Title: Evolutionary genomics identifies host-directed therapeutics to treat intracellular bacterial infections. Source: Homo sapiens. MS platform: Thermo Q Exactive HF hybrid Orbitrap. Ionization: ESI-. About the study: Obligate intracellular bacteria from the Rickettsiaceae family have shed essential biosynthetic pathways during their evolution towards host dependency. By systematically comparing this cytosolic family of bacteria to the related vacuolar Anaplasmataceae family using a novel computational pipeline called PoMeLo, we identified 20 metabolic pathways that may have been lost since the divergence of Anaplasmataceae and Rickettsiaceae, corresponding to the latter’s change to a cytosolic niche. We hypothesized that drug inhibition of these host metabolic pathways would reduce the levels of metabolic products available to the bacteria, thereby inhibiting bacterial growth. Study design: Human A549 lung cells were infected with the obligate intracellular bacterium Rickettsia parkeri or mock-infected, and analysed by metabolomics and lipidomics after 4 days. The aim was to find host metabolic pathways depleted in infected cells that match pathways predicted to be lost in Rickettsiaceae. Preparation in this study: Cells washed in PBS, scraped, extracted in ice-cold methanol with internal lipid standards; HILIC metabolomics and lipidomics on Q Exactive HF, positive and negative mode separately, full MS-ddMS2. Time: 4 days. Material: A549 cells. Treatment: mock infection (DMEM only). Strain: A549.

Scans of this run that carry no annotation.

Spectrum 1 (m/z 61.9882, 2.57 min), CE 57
strong (>30%): 61.988

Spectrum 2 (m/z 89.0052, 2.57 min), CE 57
strong (>30%): 57.140 59.014 71.014

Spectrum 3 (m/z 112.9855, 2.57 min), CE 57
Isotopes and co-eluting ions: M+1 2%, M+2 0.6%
strong (>30%): 68.996
weak (<5%): 112.986

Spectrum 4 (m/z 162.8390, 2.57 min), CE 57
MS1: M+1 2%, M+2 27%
strong (>30%): 162.839
medium (5-30%): 92.996 118.992
weak (<5%): 62.914 142.993 153.956

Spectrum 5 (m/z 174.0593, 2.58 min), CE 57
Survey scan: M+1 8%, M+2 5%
strong (>30%): 174.060
medium (5-30%): 65.225 68.168 84.582 85.636 94.851 106.777

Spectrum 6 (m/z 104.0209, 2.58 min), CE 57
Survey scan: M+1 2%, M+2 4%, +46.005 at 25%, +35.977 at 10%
strong (>30%): 62.073 83.993 102.402

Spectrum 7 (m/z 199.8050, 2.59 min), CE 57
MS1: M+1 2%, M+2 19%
strong (>30%): 162.839 164.836 199.805
medium (5-30%): 58.977
weak (<5%): 102.896 154.067

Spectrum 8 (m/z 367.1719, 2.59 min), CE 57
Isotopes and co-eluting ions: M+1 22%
strong (>30%): 183.082
medium (5-30%): 60.636 74.400 77.362 104.921 144.516 175.756

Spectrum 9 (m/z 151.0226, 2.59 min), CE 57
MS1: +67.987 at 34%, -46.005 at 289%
strong (>30%): 73.125 86.456 105.017 131.014

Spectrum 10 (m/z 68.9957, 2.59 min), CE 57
strong (>30%): 68.996
weak (<5%): 51.572

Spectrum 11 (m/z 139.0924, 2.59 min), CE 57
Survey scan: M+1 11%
strong (>30%): 75.568 139.093
medium (5-30%): 82.034

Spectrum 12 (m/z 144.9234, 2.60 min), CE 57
strong (>30%): 80.996 115.920
medium (5-30%): 67.070 68.010 104.996 123.083 131.939
